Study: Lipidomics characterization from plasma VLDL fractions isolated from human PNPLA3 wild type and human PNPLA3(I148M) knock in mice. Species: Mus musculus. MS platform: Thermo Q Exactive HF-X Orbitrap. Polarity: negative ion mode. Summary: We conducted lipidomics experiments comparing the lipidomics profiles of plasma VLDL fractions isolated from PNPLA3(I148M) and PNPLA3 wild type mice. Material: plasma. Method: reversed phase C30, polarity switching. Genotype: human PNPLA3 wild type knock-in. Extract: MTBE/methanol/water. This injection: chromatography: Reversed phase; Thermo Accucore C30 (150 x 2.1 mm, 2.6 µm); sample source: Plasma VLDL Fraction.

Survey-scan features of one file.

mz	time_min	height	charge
554.8739	17.80	7.5e4	-
300.0816	17.80	7.2e4	-
602.8538	17.80	6.6e4	-
560.8768	17.81	1.8e5	-
325.1845	17.83	1.1e5	-
231.0485	17.83	7.6e4	-
248.9365	17.84	1.3e5	-
346.9971	17.84	7.7e4	-
550.9451	17.84	7.0e4	-
640.8109	17.84	6.2e4	-
624.8594	17.86	9.7e4	-
208.0725	17.86	8.4e4	-
427.9718	17.87	9.4e4	-
273.1206	17.87	9.4e4	-
582.8818	17.87	8.3e4	-
736.5867	17.87	5.8e4	-
414.1248	17.89	9.8e4	-
709.6473	17.89	7.9e4	-
238.9318	17.89	7.7e4	-
611.5609	17.90	7.0e4	-
991.9020	17.92	8.7e4	-
367.9072	17.92	6.7e4	-
306.9194	17.93	1.1e5	-
1079.8597	17.93	9.5e4	-
425.4001	17.93	7.0e4	-
500.9075	17.93	6.6e4	-
731.6221	17.95	9.0e4	-
413.0905	17.95	7.7e4	-
439.8891	17.95	6.2e4	-
249.0233	17.96	1.6e5	-
793.6300	17.96	8.0e4	-
428.1014	17.96	5.8e4	-
482.4663	17.98	1.3e5	-
496.4827	17.98	9.2e4	-
455.4109	17.98	7.1e4	-
540.8580	17.99	1.0e5	-
328.9043	17.99	5.8e4	-
642.8072	18.00	7.6e4	-
484.9550	18.00	7.3e4	-
472.9361	18.00	6.8e4	-
264.9343	18.00	6.7e4	-
719.5874	18.02	6.6e4	-
219.0983	18.02	5.7e4	-
374.9068	18.03	7.6e4	-
235.9192	18.03	7.1e4	-
458.8955	18.03	5.0e4	-
371.9014	18.05	1.0e5	-
292.0906	18.05	8.0e4	-
468.4515	18.06	6.3e4	-
236.1057	18.06	6.2e4	-
840.9460	18.08	9.9e4	-
525.4903	18.08	9.6e4	-
301.5258	18.09	5.9e4	-
247.7948	18.11	7.7e4	-
552.9430	18.11	5.8e4	-
471.9438	18.11	5.6e4	-
225.8970	18.12	1.0e5	-
260.9161	18.12	1.0e5	-
249.1176	18.12	8.6e4	-
262.9895	18.12	7.8e4	-
781.6098	18.12	6.1e4	-
224.9777	18.14	1.4e5	-
249.2140	18.14	1.2e5	-
762.6021	18.14	9.7e4	-
285.9675	18.14	7.5e4	-
361.1486	18.17	7.1e4	-
257.1254	18.17	7.0e4	-
344.0911	18.17	6.0e4	-
315.0819	18.18	8.8e4	-
690.9559	18.18	7.4e4	-
427.9715	18.20	9.1e4	-
314.1089	18.20	6.8e4	-
228.9638	18.20	6.2e4	-
315.1428	18.20	5.0e4	-
472.9362	18.21	8.3e4	-
238.9319	18.21	7.0e4	-
466.9445	18.21	5.8e4	-
328.9043	18.21	5.6e4	-
300.0815	18.22	1.1e5	-
709.6473	18.22	8.0e4	-
556.5012	18.22	7.6e4	-
772.9579	18.22	7.1e4	-
611.5613	18.24	1.2e5	-
239.9029	18.24	8.3e4	-
212.9648	18.24	5.6e4	-
241.0947	18.25	6.7e4	-
229.1084	18.25	5.5e4	-
719.5871	18.27	6.1e4	-
467.9480	18.27	5.2e4	-
224.9764	18.28	1.5e5	-
514.8939	18.28	1.2e5	-
249.1160	18.28	9.1e4	-
248.8273	18.28	8.5e4	-
595.5684	18.28	7.7e4	-
203.0599	18.28	7.0e4	-
372.1271	18.30	8.2e4	-
656.8229	18.31	7.8e4	-
208.0725	18.31	7.0e4	-
624.8594	18.33	1.1e5	-
554.8739	18.33	1.0e5	-
500.9066	18.33	9.8e4	-
306.9193	18.33	8.3e4	-
411.3851	18.34	6.5e4	-
285.9091	18.36	8.7e4	-
304.9145	18.36	7.9e4	-
471.9430	18.36	6.5e4	-
524.5133	18.36	5.8e4	-
362.9414	18.37	1.3e5	-
357.1528	18.37	1.0e5	-
315.0819	18.37	9.0e4	-
385.9389	18.37	7.9e4	-
386.1300	18.37	7.8e4	-
500.4390	18.37	7.4e4	-
244.1066	18.37	6.4e4	-
301.1153	18.39	1.1e5	-
793.6297	18.39	9.5e4	-
253.0892	18.39	7.7e4	-
250.9643	18.39	6.8e4	-
317.9655	18.40	1.0e5	-
550.9456	18.40	6.9e4	-
292.0901	18.40	6.4e4	-
731.6232	18.41	8.0e4	-
498.7848	18.43	1.9e5	-
560.8761	18.43	1.0e5	-
229.1082	18.43	8.7e4	-
327.0928	18.43	7.0e4	-
248.7296	18.44	1.2e5	-
991.9029	18.44	7.8e4	-
235.9192	18.44	7.5e4	-
425.4005	18.44	7.5e4	-
1029.8679	18.46	1.3e5	-
584.5332	18.46	8.9e4	-
992.9073	18.46	8.0e4	-
257.1254	18.46	7.1e4	-
540.5093	18.46	6.3e4	-
1079.8601	18.47	1.9e5	1
1001.8430	18.47	1.1e5	1
203.0205	18.47	8.6e4	-
656.8858	18.47	7.7e4	-
576.8819	18.47	5.0e4	-
313.0466	18.49	9.8e4	-
286.1161	18.49	6.6e4	-
264.9344	18.50	8.9e4	-
482.9577	18.50	8.0e4	-
514.9209	18.50	6.8e4	-
413.0904	18.52	9.3e4	-
304.9142	18.52	7.9e4	-
390.8708	18.52	7.5e4	-
467.9479	18.52	6.5e4	-
236.1056	18.52	6.5e4	-
301.5258	18.52	5.6e4	-
245.9889	18.53	7.9e4	-
492.8561	18.53	7.5e4	-
458.8943	18.53	6.4e4	-
247.9831	18.53	6.4e4	-
756.9453	18.55	1.3e5	-
225.8970	18.55	9.7e4	-
513.4520	18.56	7.0e4	-
248.8269	18.58	1.0e5	-
920.9514	18.59	6.5e4	-
428.1013	18.61	7.1e4	-
259.9359	18.61	6.7e4	-
306.9192	18.61	6.4e4	-
542.8555	18.61	5.1e4	-
496.4823	18.63	8.9e4	-
273.1204	18.63	7.4e4	-
553.5216	18.63	6.9e4	-
414.1247	18.65	9.6e4	-
386.1300	18.65	6.7e4	-
500.9069	18.65	6.6e4	-
241.0946	18.65	6.0e4	-
584.5329	18.66	7.2e4	-
219.0983	18.66	6.9e4	-
203.0205	18.66	6.0e4	-
315.0819	18.68	9.3e4	-
248.9372	18.69	1.6e5	-
249.1188	18.69	1.0e5	-
536.8637	18.71	1.2e5	-
249.2142	18.71	8.6e4	-
652.8282	18.74	7.5e4	-
457.1668	18.75	7.0e4	-
541.4834	18.77	8.9e4	-
690.9553	18.77	8.6e4	-
247.7944	18.77	8.0e4	-
294.1792	18.78	6.8e4	-
758.9424	18.78	6.7e4	-
709.6472	18.80	9.3e4	-
250.1602	18.81	8.9e4	-
656.8229	18.81	8.6e4	-
260.9161	18.82	1.3e5	-
208.0726	18.82	8.7e4	-
313.0466	18.82	8.6e4	-
250.9644	18.82	7.2e4	-
375.1637	18.84	1.0e5	-
525.4905	18.84	7.3e4	-
639.5934	18.85	8.2e4	-
262.1237	18.85	7.9e4	-
568.8929	18.85	6.9e4	-
513.4515	18.85	5.5e4	-
414.1247	18.87	1.2e5	-
584.5331	18.87	7.7e4	-
496.4825	18.87	6.5e4	-
543.0271	18.87	6.1e4	-
209.9265	18.87	5.9e4	-
427.9715	18.88	1.2e5	-
278.1110	18.88	1.1e5	-
306.9194	18.88	1.1e5	-
262.9896	18.88	7.3e4	-
582.9094	18.90	9.9e4	-
442.8945	18.90	7.2e4	-
385.9391	18.90	6.4e4	-
428.1017	18.90	5.8e4	-
510.4975	18.91	9.8e4	-
238.9319	18.91	8.5e4	-
212.9874	18.91	5.3e4	-
413.0906	18.93	9.6e4	-
230.0414	18.93	8.7e4	-
244.1065	18.93	6.1e4	-
553.5217	18.94	8.2e4	-
249.1167	18.96	9.2e4	-
317.9655	18.96	9.0e4	-
328.9043	18.97	7.7e4	-
355.1244	18.97	6.3e4	-
250.1602	18.99	9.3e4	-
524.5133	18.99	7.5e4	-
624.8611	18.99	7.1e4	-
793.6288	18.99	6.0e4	-
273.1205	19.00	7.9e4	-
229.1079	19.00	5.4e4	-
396.8914	19.02	9.8e4	-
301.1152	19.02	9.4e4	-
482.4663	19.02	8.1e4	-
498.7850	19.03	1.9e5	-
557.8345	19.03	1.2e5	-
560.8759	19.03	1.1e5	-
248.8306	19.03	8.9e4	-
235.9191	19.03	8.3e4	-
238.0078	19.03	7.3e4	-
207.9308	19.04	1.0e5	-
439.8890	19.04	1.0e5	-
390.8710	19.04	8.1e4	-
484.9549	19.04	7.6e4	-
209.9264	19.04	6.8e4	-
656.8223	19.06	7.8e4	-
920.9526	19.06	7.4e4	-
539.5051	19.07	1.9e5	-
1029.8721	19.07	7.8e4	-
500.4392	19.07	6.5e4	-
313.0466	19.07	6.2e4	-
287.0695	19.09	1.3e5	-
248.7298	19.09	1.1e5	-
736.5863	19.09	8.9e4	-
244.1066	19.09	8.2e4	-
236.9298	19.10	1.3e5	-
538.9264	19.10	9.3e4	-
292.0902	19.10	7.4e4	-
550.9449	19.10	5.5e4	-
203.0205	19.12	8.9e4	-
208.0725	19.12	8.5e4	-
344.0908	19.12	7.2e4	-
397.3688	19.12	5.9e4	-
624.8603	19.13	9.2e4	-
247.9833	19.13	6.7e4	-
278.1110	19.15	1.1e5	-
399.9600	19.15	8.8e4	-
367.9070	19.16	9.1e4	-
225.8970	19.16	9.0e4	-
719.5867	19.16	7.9e4	-
301.5267	19.16	6.1e4	-
266.9104	19.18	9.3e4	-
257.1258	19.18	7.6e4	-
731.6230	19.19	1.0e5	-
386.1298	19.19	8.5e4	-
224.9753	19.21	1.5e5	-
560.8762	19.21	9.3e4	-
260.9161	19.21	8.5e4	-
536.9295	19.22	1.1e5	-
372.1270	19.23	8.2e4	-
500.9064	19.23	7.0e4	-
763.6056	19.23	7.0e4	-
743.5954	19.25	7.6e4	-
427.1560	19.25	5.9e4	-
758.9422	19.26	6.2e4	-
245.9889	19.26	5.7e4	-
656.8231	19.28	7.1e4	-
390.8708	19.28	6.2e4	-
569.5143	19.28	5.6e4	-
840.9462	19.29	1.0e5	-
259.9359	19.29	6.8e4	-
285.9092	19.29	5.4e4	-
228.9818	19.29	4.7e4	-
428.1016	19.31	8.0e4	-
553.5218	19.31	8.0e4	-
793.6298	19.31	7.7e4	-
300.9763	19.32	6.4e4	-
325.0338	19.32	5.8e4	-
375.1643	19.37	8.0e4	-
496.4830	19.37	7.7e4	-
365.1348	19.37	7.2e4	-
652.8283	19.37	6.0e4	-
467.9482	19.38	8.4e4	-
514.8937	19.38	8.2e4	-
772.9578	19.40	1.2e5	-
260.9161	19.40	9.5e4	-
324.9766	19.40	8.1e4	-
264.9345	19.40	7.7e4	-
439.8889	19.41	1.1e5	-
362.9414	19.41	9.6e4	-
241.0946	19.41	9.0e4	-
249.1198	19.41	7.8e4	-
557.8343	19.43	1.7e5	-
352.8542	19.43	1.3e5	-
568.8926	19.43	7.2e4	-
229.1080	19.43	5.0e4	-
243.0603	19.44	1.1e5	-
247.0941	19.44	7.0e4	-
500.9063	19.44	6.2e4	-
396.8913	19.46	9.7e4	-
427.1563	19.46	7.3e4	-
313.0467	19.52	7.8e4	-
229.9160	19.52	7.2e4	-
538.5294	19.53	1.0e5	-
301.5261	19.53	7.5e4	-
425.4004	19.54	1.1e5	-
249.0142	19.54	8.7e4	-
244.1066	19.54	8.0e4	-
731.6227	19.54	7.6e4	-
667.6247	19.54	6.6e4	-
248.9494	19.56	2.1e5	-
593.5886	19.56	9.1e4	-
612.5643	19.56	8.6e4	-
772.9590	19.56	8.2e4	-
596.5715	19.56	6.1e4	-
259.9357	19.57	6.6e4	-
457.1671	19.57	5.5e4	-
798.6072	19.59	1.2e5	-
227.0282	19.59	1.1e5	-
514.8937	19.59	8.7e4	-
273.1205	19.59	8.1e4	-
325.0343	19.59	7.9e4	-
314.1090	19.59	6.6e4	-
514.9219	19.59	6.6e4	-
285.9092	19.59	6.1e4	-
361.1485	19.59	5.6e4	-
411.3849	19.60	8.2e4	-
372.1269	19.60	7.4e4	-
262.1239	19.60	6.3e4	-
266.9102	19.62	1.0e5	-
484.9550	19.62	8.5e4	-
331.1128	19.62	8.1e4	-
428.9638	19.63	9.3e4	-
250.1604	19.63	8.1e4	-
247.7940	19.63	6.8e4	-
208.0492	19.63	5.8e4	-
225.8969	19.65	8.8e4	-
719.5872	19.65	7.5e4	-
224.9783	19.66	1.6e5	-
248.7298	19.66	1.1e5	-
386.1298	19.66	9.7e4	-
292.0901	19.66	9.5e4	-
249.2139	19.66	9.0e4	-
793.6297	19.66	8.4e4	-
540.8578	19.66	8.3e4	-
427.1565	19.66	6.9e4	-
258.1212	19.66	6.1e4	-
567.5366	19.68	1.5e5	-
374.9069	19.68	1.1e5	-
367.9070	19.68	7.8e4	-
581.5539	19.68	7.8e4	-
485.1620	19.68	7.7e4	-
342.0535	19.68	7.4e4	-
246.1211	19.68	6.8e4	-
341.1083	19.68	6.5e4	-
736.5857	19.69	7.5e4	-
838.9484	19.71	1.5e5	-
743.5960	19.71	1.3e5	-
248.9321	19.71	9.5e4	-
656.8232	19.71	8.1e4	-
245.9891	19.71	7.7e4	-
207.9307	19.71	5.8e4	-
331.1130	19.75	9.2e4	-
758.9428	19.75	7.3e4	-
467.9484	19.77	6.3e4	-
457.3890	19.77	5.1e4	-
248.8294	19.78	1.0e5	-
313.0465	19.78	9.6e4	-
236.1056	19.78	7.1e4	-
428.1015	19.78	7.0e4	-
534.9312	19.78	6.7e4	-
384.9487	19.81	1.5e5	-
212.9107	19.81	1.2e5	-
231.0484	19.81	1.1e5	-
399.9600	19.81	9.1e4	-
427.1563	19.81	8.7e4	-
228.9052	19.81	8.2e4	-
372.1269	19.81	8.1e4	-
244.1066	19.81	7.5e4	-
656.8861	19.81	7.4e4	-
278.1110	19.82	1.2e5	-
654.8259	19.82	1.0e5	-
